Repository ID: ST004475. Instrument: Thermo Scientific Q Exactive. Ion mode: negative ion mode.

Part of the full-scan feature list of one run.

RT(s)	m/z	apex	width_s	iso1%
621	114.020	4.6e4	7	-
621	173.104	3.4e4	25	-
622	97.000	1.8e5	9	-
622	191.105	3.8e4	9	-
622	105.955	3.4e4	12	-
622	242.201	3.1e4	9	-
623	156.998	8.9e4	7	-
623	140.963	1.9e5	17	-
623	190.935	3.4e4	22	-
625	140.963	1.5e5	6	-
626	652.171	5.4e4	9	-
626	83.001	4.1e4	12	-
627	96.960	2.8e5	2	-
630	156.998	8.3e4	4	-
631	535.084	4.9e4	9	-
632	306.067	4.2e4	11	-
633	620.020	3.2e4	10	-
633	177.077	3.9e4	185	-
634	179.038	1.7e5	4	-
634	156.998	8.0e4	4	-
634	235.974	3.5e4	18	-
635	667.064	2.6e5	9	23
635	333.029	2.3e5	9	20
635	334.026	9.1e4	10	33
635	633.127	6.2e4	12	25
635	764.050	3.6e4	9	-
635	96.939	9.6e4	4	-
637	141.071	1.8e5	5	-
637	97.001	1.1e5	4	-
637	306.040	4.0e4	19	-
638	179.038	1.7e5	6	-
639	140.963	1.8e5	5	-
639	78.936	4.6e4	25	-
640	481.977	1.1e5	15	-
641	423.030	1.1e5	15	-
641	402.011	5.0e4	16	-
641	105.017	8.9e4	180	-
641	156.998	7.8e4	6	-
641	98.974	7.1e4	42	-
642	83.001	3.5e4	10	-
643	140.963	1.9e5	2	-
648	140.963	1.8e5	4	-
650	156.998	8.7e4	7	-
652	140.963	1.9e5	5	-
653	243.010	4.4e4	365	-
653	298.931	5.5e4	105	-
654	96.939	9.1e4	3	-
654	156.998	8.1e4	7	-
655	141.070	1.9e5	16	-
655	97.000	9.2e4	6	-
659	442.017	6.3e4	24	-
660	83.001	4.4e4	51	-
660	140.963	1.9e5	7	-
662	156.998	8.5e4	7	-
662	521.983	8.5e4	24	-
662	97.000	8.2e4	8	-
663	535.084	1.3e5	10	10
664	105.955	3.6e4	6	-
665	535.585	5.0e4	11	-
665	83.049	4.3e4	25	-
667	273.134	3.3e4	325	-
669	96.939	7.4e4	13	-
671	141.071	1.6e5	3	-
672	83.001	4.0e4	12	-
672	83.049	3.8e4	4	-
674	141.070	1.8e5	11	-
674	97.000	7.3e4	11	-
674	265.057	4.3e4	28	-
675	156.998	8.3e4	11	-
675	291.145	4.0e4	157	-
676	227.101	1.0e5	34	-
676	96.939	6.9e4	13	-
676	140.963	1.7e5	20	-
679	140.964	1.5e5	3	-
681	156.998	8.8e4	7	-
681	217.108	3.2e4	128	-
683	105.955	3.3e4	3	-
684	97.001	6.2e4	8	-
685	141.071	1.6e5	3	-
686	179.038	1.8e5	91	-
686	140.963	1.7e5	4	-
686	141.071	1.5e5	3	-
686	96.939	6.3e4	4	-
686	83.001	4.3e4	21	-
687	104.021	4.6e4	171	-
688	156.998	8.7e4	24	-
688	83.050	3.4e4	6	-
690	96.939	6.4e4	11	-
691	97.000	6.0e4	4	-
694	140.963	1.7e5	8	-
694	83.001	4.3e4	11	-
697	141.071	1.2e5	4	-
699	141.071	1.7e5	13	-
700	105.955	3.3e4	10	-
702	141.071	1.4e5	4	-
702	97.001	4.6e4	4	-
703	83.049	3.3e4	4	-
704	136.863	3.3e4	6	-
704	98.974	3.1e4	8	-
705	140.963	1.7e5	11	-
705	96.939	5.6e4	17	-
706	140.963	1.4e5	6	-
709	156.998	8.0e4	3	-
710	97.000	5.2e4	3	-
710	96.939	4.8e4	6	-
710	83.001	3.7e4	6	-
710	105.955	3.3e4	13	-
714	141.071	1.7e5	15	-
714	97.000	5.1e4	8	-
717	140.963	1.7e5	10	-
717	83.001	4.2e4	19	-
719	97.001	4.7e4	6	-
721	156.998	9.5e4	26	-
736	146.966	2.6e5	130	-
736	140.963	1.8e5	9	-
737	83.001	4.2e4	8	-
738	156.998	8.3e4	6	-
738	105.955	3.2e4	4	-
739	242.176	6.1e4	328	-
739	98.974	3.7e4	14	-
740	203.092	3.4e4	194	-
743	141.071	1.9e5	9	-
743	83.049	4.5e4	13	-
744	277.129	6.2e4	205	-
744	97.000	5.5e4	13	-
745	217.108	3.5e4	21	-
745	161.082	3.3e4	165	-
746	215.092	7.5e4	353	-
746	231.087	5.6e4	222	-
746	245.103	4.4e4	220	-
747	114.020	5.0e4	154	-
748	179.038	1.8e5	43	-
748	156.998	8.8e4	8	-
748	105.955	4.4e4	4	-
750	96.939	5.7e4	17	-
750	233.103	5.0e4	333	-
750	83.001	4.3e4	22	-
751	140.963	1.8e5	5	-
751	158.989	4.0e4	201	-
752	156.998	9.3e4	6	-
753	141.071	1.9e5	8	-
753	97.000	5.4e4	7	-
753	136.863	3.5e4	16	-
754	134.866	5.1e4	96	-
755	140.963	2.0e5	9	-
755	234.976	6.8e4	108	-
755	202.026	6.2e4	44	-
756	223.020	1.5e5	168	-
757	260.976	8.8e4	274	-
757	180.923	4.4e4	101	-
757	134.865	7.2e4	120	-
760	105.955	3.9e4	5	-
760	155.874	3.6e4	162	-
761	141.071	2.0e5	4	-
761	132.868	1.3e5	168	-
761	83.049	4.2e4	23	-
761	299.006	3.2e4	42	-
762	127.001	1.1e5	201	-
762	224.803	4.0e4	40	-
762	105.955	3.6e4	8	-
763	143.991	5.9e4	89	-
763	156.998	7.9e4	4	-
764	203.023	6.8e4	48	-
765	141.070	1.8e5	8	-
765	143.915	1.1e5	43	-
765	148.906	4.6e4	31	-
765	282.958	9.0e4	131	-
765	314.946	3.7e4	30	-
766	140.963	1.9e5	7	-
766	205.072	6.2e4	37	-
766	204.970	6.0e4	91	-
766	132.982	3.1e4	39	-
767	156.998	9.0e4	2	-
767	99.926	1.5e5	62	-
767	246.981	5.9e4	94	-
769	140.964	1.8e5	8	-
769	141.071	1.6e5	6	-
770	161.045	1.0e5	51	-
770	83.001	3.2e4	7	-
771	99.006	2.5e5	299	-
772	115.004	6.7e4	21	-
772	177.040	5.7e4	25	-
773	191.056	6.8e4	41	-
773	103.004	3.0e5	11	-
773	179.056	3.9e4	37	-
774	98.972	5.2e4	9	-
775	189.040	5.9e4	11	-
775	203.056	5.7e4	13	-
777	175.025	6.2e4	11	-
777	240.871	4.1e4	11	-
778	155.063	3.6e4	22	-
778	156.998	1.0e5	16	-
778	205.035	3.9e4	14	-
780	98.956	3.4e4	10	-
780	196.976	6.2e4	7	-
781	179.038	2.0e5	7	-
781	194.030	1.6e5	22	-
781	117.929	9.8e4	27	-
781	272.883	4.5e4	23	-
781	114.934	4.2e4	35	-
